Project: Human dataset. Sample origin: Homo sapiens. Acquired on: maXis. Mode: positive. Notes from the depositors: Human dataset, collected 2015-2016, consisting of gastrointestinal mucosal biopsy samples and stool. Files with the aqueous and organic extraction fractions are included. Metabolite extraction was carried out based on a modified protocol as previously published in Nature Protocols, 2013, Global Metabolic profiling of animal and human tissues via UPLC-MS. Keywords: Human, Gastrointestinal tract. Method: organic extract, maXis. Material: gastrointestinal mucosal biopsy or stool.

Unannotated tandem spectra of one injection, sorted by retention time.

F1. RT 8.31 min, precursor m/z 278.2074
48.9728 5
55.0044 6
82.0280 5
107.0711 5
121.0240 12
134.0585 15
147.1116 8
148.0752 5
149.0205 63
150.0233 8
150.0513 21
150.0736 7
151.0601 100
151.9927 6
152.0631 18
156.8879 7
166.0836 76
167.0884 21
181.1335 5
191.0793 5
192.9330 5
278.2073 25

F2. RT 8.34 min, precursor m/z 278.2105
103.9099 5
109.0973 5
122.0331 5
134.0600 12
135.0615 5
136.9319 6
145.1118 5
148.0793 6
149.0229 67
150.0277 10
150.0550 22
151.0627 100
151.1183 6
152.0664 15
156.8889 11
166.0860 65
167.0878 13
174.9031 5
177.1422 5
198.0405 7
227.8772 5
278.2113 15

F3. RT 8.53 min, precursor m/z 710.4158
107.0813 9
125.0964 22
153.0864 12
171.1000 12
184.0699 100
185.0747 14
185.1130 28
259.1532 21
269.0744 9
272.1429 18
299.8258 11
321.2026 14
336.1361 9
341.3002 20
343.2287 9
382.1611 22
383.1657 16
525.4075 86
526.4120 58
527.4164 26
531.3920 9
708.4870 16

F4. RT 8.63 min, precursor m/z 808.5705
146.9792 56
184.0702 100
185.0748 5
265.2465 5
467.2467 6
603.5267 14
604.5272 6
625.5056 31
626.5068 14
627.5163 4
749.4954 38
750.5029 16
751.5090 4
808.5706 51

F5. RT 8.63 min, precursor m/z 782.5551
146.9792 19
184.0706 100
577.5091 7
599.4910 9
723.4822 10
724.4877 5
782.5552 12

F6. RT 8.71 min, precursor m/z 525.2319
95.0856 8
160.0269 8
160.1250 8
184.0699 19
184.9907 9
189.0082 9
200.9898 9
237.2142 8
266.1093 8
267.8437 8
277.1558 8
306.9063 8
321.0970 9
341.2997 24
342.2981 9
385.1129 9
391.1566 12
409.1753 8
493.3191 8
504.3426 12
523.3431 8
525.2307 100

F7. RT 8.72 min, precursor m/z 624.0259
393.9667 4
455.9835 5
477.9846 6
540.0007 14
558.0089 4
622.0240 100

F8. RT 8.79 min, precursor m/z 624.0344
393.9719 5
477.9886 6
540.0052 14
558.0167 4
622.0284 100

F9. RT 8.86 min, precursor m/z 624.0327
393.9699 4
477.9877 5
540.0046 14
558.0151 4
622.0282 100

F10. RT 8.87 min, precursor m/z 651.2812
163.0219 15
168.9942 13
184.0719 100
185.0743 18
193.0963 21
203.1424 23
239.0443 17
319.1880 13
389.0543 38
420.4616 13
445.1194 24
446.1166 14
489.0498 13
521.1467 21
521.2349 19
539.1591 20
577.2101 30
578.2046 17
595.2093 29
596.2237 13
633.2772 31
651.2781 20

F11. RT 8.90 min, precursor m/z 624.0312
393.9678 5
455.9858 4
475.9901 4
477.9868 6
540.0027 12
558.0107 6
622.0253 100

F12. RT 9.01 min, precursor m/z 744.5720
124.9989 4
184.0715 100
185.0743 4
339.2883 11
603.5205 16
605.5399 11

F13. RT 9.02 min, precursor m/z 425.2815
105.0710 16
112.9712 17
125.0214 16
129.1128 17
137.0926 16
140.9858 16
155.0174 16
163.0124 27
198.0584 19
199.0471 19
209.0814 16
217.0369 16
239.9820 17
251.1021 17
271.1590 26
294.1090 16
297.2091 20
313.2047 21
354.2038 24
357.2342 20
396.7736 17
425.2819 100

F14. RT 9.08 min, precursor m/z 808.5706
146.9793 100
184.0700 77
265.2481 4
603.5241 27
604.5286 10
625.5062 55
626.5098 24
627.5150 6
749.4973 44
750.4991 20
751.5060 4
808.5699 67

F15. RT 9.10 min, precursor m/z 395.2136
126.9657 43
140.9907 31
156.9785 42
158.9922 67
167.0366 32
170.9917 100
173.0047 74
174.9877 92
181.0491 32
184.0702 29
184.9830 69
185.0055 60
187.0001 33
189.0032 47
190.9983 46
191.0194 29
195.0647 45
198.9975 78
199.0247 49
203.0181 32
313.1629 62
331.1718 35

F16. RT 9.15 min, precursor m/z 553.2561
184.0722 9
187.0054 5
209.0804 6
264.2679 6
291.6827 6
309.1417 9
313.2146 6
322.0693 6
331.2157 7
367.3277 7
369.3280 7
405.3317 5
419.1834 7
420.1831 5
421.3394 6
422.7678 6
446.7047 6
487.4204 6
504.3514 11
506.3642 14
507.3567 10
553.2553 100

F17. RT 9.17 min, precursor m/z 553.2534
123.1161 13
125.0002 13
134.1055 13
142.9361 22
157.1070 15
184.0699 29
193.9220 13
203.0114 16
223.0983 16
237.0874 13
237.1456 15
248.9361 13
313.2034 15
343.1900 30
415.4750 14
425.2192 15
441.6562 16
504.3363 25
505.3602 17
506.3566 33
513.2780 16
553.2531 100

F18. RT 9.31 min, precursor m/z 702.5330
97.0688 13
97.1001 13
111.0795 14
114.1381 15
124.1226 12
149.1299 19
159.1125 13
160.9935 12
184.0707 93
207.2083 12
221.0433 12
237.2308 13
247.2397 17
289.2842 17
295.8427 12
313.2684 16
339.0575 13
339.2842 100
471.3171 15
561.5037 14
563.5273 22
564.5298 15

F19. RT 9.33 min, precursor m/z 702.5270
99.1117 15
109.0995 15
124.9935 18
164.1452 15
184.0700 43
198.8322 14
219.2057 16
239.9598 14
266.2726 41
279.2616 26
308.2864 16
311.2545 16
313.2681 18
314.2798 21
339.2806 100
340.2813 36
359.3717 17
364.2546 22
563.5264 34
591.2930 15
641.1464 23
660.2654 14

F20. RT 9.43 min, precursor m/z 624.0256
393.9663 4
455.9815 5
475.9878 4
477.9848 6
539.9989 16
558.0101 6
622.0225 100

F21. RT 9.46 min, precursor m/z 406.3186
89.9886 6
109.9767 5
121.9535 6
123.1088 5
124.9950 12
135.1181 5
138.1375 6
140.9812 5
145.0173 5
163.1397 7
170.9933 7
174.9883 6
184.0686 100
185.0719 11
188.9997 5
199.0188 5
200.1870 5
264.2612 60
265.2642 8
360.3178 10
361.3179 10
406.3151 10

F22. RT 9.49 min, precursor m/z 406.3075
97.0961 6
124.9970 10
134.9677 4
143.9977 4
153.0183 4
156.9693 5
159.0231 4
179.1571 4
184.0634 100
184.2101 5
185.0650 17
208.1937 5
224.0081 4
253.0595 5
264.2523 63
265.2607 19
319.9227 5
346.1789 4
360.3028 16
366.6762 5
381.1856 5
406.3064 12

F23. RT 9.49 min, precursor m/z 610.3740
98.9759 6
110.0508 7
125.0959 6
155.0003 20
156.0120 6
159.1033 7
173.0102 16
175.0833 6
184.0657 15
188.0937 8
189.8999 6
199.1254 6
253.0389 6
301.1216 7
302.1372 6
425.3741 100
426.1558 7
426.3783 24
438.3708 17
439.3689 14
504.3019 6
505.3402 11

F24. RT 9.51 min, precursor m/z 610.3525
95.0818 6
98.9763 5
106.0367 6
117.0831 5
123.1052 6
154.9965 27
173.0032 26
178.1305 5
184.0639 6
197.0369 6
262.9296 7
264.2495 7
333.3150 6
369.3300 8
425.3587 100
426.3637 52
427.3647 19
433.7663 7
438.3569 24
444.3702 7
506.3253 6
537.7360 6

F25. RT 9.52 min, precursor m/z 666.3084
103.0411 4
184.0556 11
326.0123 4
504.2954 5
557.9452 6
565.1927 7
589.4741 5
621.2546 100
621.9773 15
622.2549 38
622.9782 4
623.2624 9
664.4136 5

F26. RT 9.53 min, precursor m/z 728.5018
104.1006 11
135.1055 9
149.1206 8
154.9973 11
177.1449 9
184.0595 15
263.2128 7
265.2321 11
285.9422 7
294.2962 9
307.2773 15
308.2722 10
337.2480 83
338.2496 24
339.2631 100
340.2645 12
365.2709 10
392.2617 19
587.4833 9
588.4999 8
589.5051 10
621.2592 7

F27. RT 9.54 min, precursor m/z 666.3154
147.1265 6
184.0588 21
195.0470 6
220.0198 7
253.1157 12
253.1821 9
299.0705 6
315.1730 7
337.2634 6
409.9931 6
433.1246 12
473.1188 6
565.1986 6
567.2222 7
584.3062 7
599.3883 7
621.2622 100
621.3316 7
621.9800 27
622.2654 34
622.9911 6
623.2622 7

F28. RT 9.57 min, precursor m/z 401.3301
98.9585 17
109.0976 15
115.9607 11
117.9548 12
135.1160 13
149.0932 14
157.0941 20
159.1113 15
161.0939 11
161.1257 11
163.1117 16
175.1039 23
184.0654 14
187.1459 15
199.1416 12
215.1352 17
285.2608 12
321.2064 11
337.2834 13
365.3142 15
383.3203 31
401.3285 100

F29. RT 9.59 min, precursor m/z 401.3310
95.0841 14
107.0846 16
109.1042 16
115.9607 13
131.0805 13
135.0733 19
135.1134 15
145.0990 14
147.1148 23
149.0924 19
157.0980 29
159.1142 22
171.1098 17
175.1059 20
177.1264 19
184.0685 28
205.1859 15
213.1614 15
229.1581 14
383.3228 28
384.3185 14
401.3318 100

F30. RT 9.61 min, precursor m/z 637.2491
147.1033 7
179.0286 5
184.0565 10
227.0241 5
239.0240 13
295.0790 4
336.9922 44
337.9940 10
340.1344 5
393.0493 34
394.0529 8
452.3805 4
469.0806 8
470.0738 6
525.1313 61
525.2169 5
526.1390 14
527.1334 5
581.1913 100
582.1955 44
583.1973 6
637.2490 28

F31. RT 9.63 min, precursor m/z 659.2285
131.0706 3
144.0549 2
156.0638 2
181.0075 2
184.0552 4
195.0140 2
208.0977 2
302.1476 2
310.1326 2
313.1714 2
331.2014 3
378.2367 3
407.2797 2
411.9705 2
446.4853 2
526.1295 3
583.1954 6
599.9940 2
637.2647 3
639.2454 4
654.5988 2
659.2286 100

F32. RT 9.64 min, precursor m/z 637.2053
147.0935 7
239.0091 7
336.9711 33
337.9724 5
393.0244 35
394.0275 6
469.0421 6
525.0962 36
526.1003 11
581.1513 100
582.1535 31
583.1558 7
637.2050 26

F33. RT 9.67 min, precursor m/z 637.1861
147.0883 8
239.0000 7
336.9597 43
337.9625 4
393.0114 44
394.0136 6
469.0275 8
525.0796 36
526.0823 10
581.1320 100
582.1335 29
583.1354 6
637.1835 31

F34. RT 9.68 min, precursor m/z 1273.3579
525.0773 4
581.1307 39
582.1345 13
637.1832 100
638.1851 34
639.1864 8

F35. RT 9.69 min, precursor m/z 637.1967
147.0908 10
239.0046 6
336.9652 42
337.9671 5
393.0176 44
394.0196 7
469.0350 9
525.0880 41
526.0915 10
581.1414 100
582.1435 30
583.1464 5
637.1927 27

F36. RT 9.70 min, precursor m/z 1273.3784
525.0875 4
581.1393 37
582.1415 12
637.1929 100
638.1953 37
639.1979 8

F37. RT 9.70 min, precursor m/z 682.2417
148.0909 7
184.0372 6
295.0541 7
336.9633 25
337.9674 14
393.0194 15
394.0180 15
395.0166 7
469.0346 7
470.0402 8
525.0920 16
526.0887 29
527.0871 10
581.1365 44
582.1425 100
583.1448 26
584.1422 7
637.1897 27
637.2585 5
638.1947 60
639.1996 31
643.1821 7

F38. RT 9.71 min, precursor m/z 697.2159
393.0162 6
525.0863 6
581.1392 22
582.1422 7
637.1917 20
638.1910 6
659.1702 100
660.1736 17

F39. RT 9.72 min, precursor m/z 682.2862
189.1436 19
239.0234 11
295.0858 14
296.0756 15
315.7267 13
336.9836 43
393.0402 51
394.0432 30
400.7384 13
525.1153 46
526.1263 51
527.1284 37
581.1794 55
582.1785 100
583.1892 21
584.1842 12
636.0433 13
637.2366 25
638.2360 65
639.2385 42
640.2459 22
643.2213 24

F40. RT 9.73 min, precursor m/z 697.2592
146.9622 5
147.0996 9
184.0526 13
237.1963 4
284.8374 4
294.1362 4
336.9842 8
389.1960 4
413.2773 5
511.4450 4
514.4035 7
525.1231 7
581.1751 14
582.1810 5
637.2299 13
638.2329 10
659.2150 100
659.3195 5
660.2167 33

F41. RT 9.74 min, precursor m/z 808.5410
124.9925 4
146.9741 45
184.0634 100
603.5029 9
625.4836 23
626.4858 9
627.4860 5
749.4670 18
750.4741 13
808.5407 30

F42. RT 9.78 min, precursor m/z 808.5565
146.9771 34
184.0670 100
185.0726 5
603.5138 10
604.5201 4
625.4970 24
626.4995 8
749.4830 19
750.4898 13
751.4962 4
808.5566 28

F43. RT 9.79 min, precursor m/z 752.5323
109.0969 5
119.0795 7
121.0989 6
123.1146 7
133.0967 6
157.0973 5
164.0020 6
184.0670 100
185.0725 7
187.1368 5
203.1725 5
215.1766 5
337.2643 9
361.2614 41
362.2649 11
391.2937 5
392.2794 10
506.3450 5
577.4979 7
613.5281 14
614.5425 7
707.5037 6

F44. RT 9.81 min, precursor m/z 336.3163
95.0833 15
98.9804 16
107.0832 9
113.9838 6
121.0952 7
122.1271 7
124.9967 31
137.0929 10
147.1135 8
149.0667 7
149.1253 15
167.1040 7
184.0676 100
185.0717 11
202.0138 6
228.2561 6
236.2313 47
256.2562 6
264.2615 51
265.2645 10
292.1545 6
320.3022 6

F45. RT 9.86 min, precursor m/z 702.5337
98.9916 8
109.0963 9
155.0126 12
184.0712 85
185.0757 9
265.2477 16
279.2611 8
282.2751 12
308.2942 9
313.2675 13
337.2773 8
339.2851 100
339.3796 8
340.2901 17
364.2545 19
390.2697 7
539.2444 8
561.5172 8
563.5377 16
564.5316 16
565.5298 8
659.2808 17

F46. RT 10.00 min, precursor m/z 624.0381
477.9909 6
540.0105 14
558.0212 5
622.0327 100
624.0380 5

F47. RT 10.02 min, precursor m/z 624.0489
478.0006 8
540.0167 16
558.0295 5
622.0430 100

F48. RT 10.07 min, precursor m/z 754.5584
133.0977 10
146.9811 11
171.1183 8
184.0688 100
185.0716 9
186.0717 7
189.1668 8
307.2888 10
309.3057 10
330.2719 7
337.2708 14
339.2832 11
361.2650 40
362.2690 9
363.2826 13
364.2784 10
389.2970 7
392.2825 18
611.5353 8
613.5425 22
614.5447 16
697.4573 13

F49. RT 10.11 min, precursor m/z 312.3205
51.9460 10
102.0884 8
107.0827 9
109.0976 7
116.1039 8
130.1177 7
140.9918 10
144.9921 8
152.1366 9
153.1311 8
172.0831 10
172.1613 11
180.1494 11
200.8699 7
213.1550 7
217.8707 9
226.2202 7
238.1531 7
257.1563 9
267.0581 8
275.2936 7
312.3198 100

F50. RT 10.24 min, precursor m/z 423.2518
98.9589 23
118.9649 23
158.9916 31
167.0370 37
170.9936 38
173.0099 39
174.9903 100
184.9825 28
185.0105 30
186.9939 33
187.0251 26
191.0004 26
198.9998 65
199.0249 57
200.9977 36
203.0173 26
227.0278 24
341.1987 29
342.2053 27
343.1986 29
359.2109 44
377.2166 23

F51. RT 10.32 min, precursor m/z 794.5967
146.9805 12
184.0714 100
185.0751 6
605.5422 5
606.5468 20
607.5537 6
656.5529 4
794.5928 6

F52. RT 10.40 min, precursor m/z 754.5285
107.0778 7
121.0934 9
145.0916 7
146.9715 9
171.1059 7
184.0618 100
186.0686 10
203.1636 8
209.1749 6
294.3009 7
307.2827 14
337.2548 7
361.2514 38
362.2534 7
363.2685 24
364.2696 17
365.2804 8
392.2697 19
551.4686 8
611.4990 9
613.5178 17
614.5278 9

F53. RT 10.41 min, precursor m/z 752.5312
109.0960 11
133.0929 5
145.0932 5
184.0663 100
185.0698 11
203.1703 6
294.3016 7
307.2891 7
361.2578 17
362.2626 12
363.2758 11
389.2875 6
392.2789 7
577.5040 5
613.5284 12
749.5759 5

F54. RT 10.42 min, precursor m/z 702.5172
184.0662 100
185.0677 8
264.2541 4
266.2904 8
279.2564 9
280.2562 4
313.2611 12
314.2650 5
338.1840 7
339.2769 39
340.2775 14
341.2854 7
364.2477 8
365.2501 6
466.3179 4
506.4787 4
524.5029 6
561.5082 6
563.5208 9
564.5201 8
654.3215 12
655.3201 8

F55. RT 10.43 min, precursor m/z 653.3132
179.0460 4
184.0677 15
202.1275 3
224.0151 3
240.1468 3
245.0820 3
255.0661 9
337.1830 5
341.1978 3
353.1824 6
363.3220 3
364.7366 3
367.1899 12
368.1970 5
385.2005 6
411.0525 4
429.0912 3
447.1491 5
597.2534 10
598.2637 3
649.9877 3
653.3133 100

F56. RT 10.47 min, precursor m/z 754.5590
93.0677 7
146.9783 21
147.1171 7
155.0084 10
184.0704 100
185.0723 10
203.1748 11
294.3101 9
307.2922 7
337.2629 11
361.2681 45
362.2699 9
363.2801 49
364.2902 10
365.2984 11
389.2899 7
392.2863 14
420.3203 8
573.4789 10
611.5221 7
613.5472 13
614.5425 10

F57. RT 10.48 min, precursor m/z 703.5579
135.1122 6
184.0696 100
185.0743 12
207.0676 4
313.2690 4
339.2825 23
340.2860 6
364.2582 4
563.5237 6

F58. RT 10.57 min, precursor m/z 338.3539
93.0711 23
95.0876 38
97.0678 28
97.1050 28
100.0781 49
107.0884 59
109.1036 43
111.0834 44
111.1194 25
114.0949 44
121.1036 69
123.1197 21
125.1001 36
128.1112 25
135.1198 100
139.1148 46
149.1369 92
163.1519 33
296.3400 35
303.3126 57
321.3231 36
338.3515 68

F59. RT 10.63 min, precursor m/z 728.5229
95.0801 9
98.9784 9
111.0758 8
121.0956 9
135.1088 8
137.1269 8
149.1243 8
184.0647 59
185.0650 10
294.2978 11
306.2650 14
307.2893 13
308.2825 15
337.2578 76
337.3043 10
338.2564 11
339.2742 100
340.2788 16
365.2814 10
392.2715 28
393.2799 9
589.5235 46

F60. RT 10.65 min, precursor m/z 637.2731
147.1082 4
184.0670 5
185.0682 3
213.0575 3
215.1263 3
239.0372 4
269.1185 4
271.1938 3
297.1944 2
301.1236 4
313.0988 4
348.1868 2
369.1623 4
393.0714 2
449.1279 17
450.1335 4
453.4208 2
525.1553 3
581.2147 13
582.2101 6
583.2319 2
637.2743 100

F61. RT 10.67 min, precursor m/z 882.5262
146.9714 4
184.0641 100
185.0666 8
222.0768 11
282.0880 5
283.9904 6
284.2805 4
305.9661 4
341.1082 10
354.1198 5
425.1937 5
538.4901 13
539.4986 9
556.5035 9
557.5063 4
624.3145 5
752.4495 4

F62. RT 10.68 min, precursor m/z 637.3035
98.9848 11
151.0475 11
184.0722 25
185.1248 10
208.1330 11
213.0829 11
222.0369 10
264.2686 23
269.3003 14
271.2043 17
274.0903 17
277.2210 12
296.1213 11
336.7556 12
373.0415 11
393.1004 11
397.0781 10
449.1461 36
450.1553 17
581.2350 37
588.1614 10
637.3026 100

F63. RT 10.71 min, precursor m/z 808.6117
146.9862 16
184.0798 100
603.5568 7
625.5369 12
749.5333 9
750.5388 6
808.6111 14
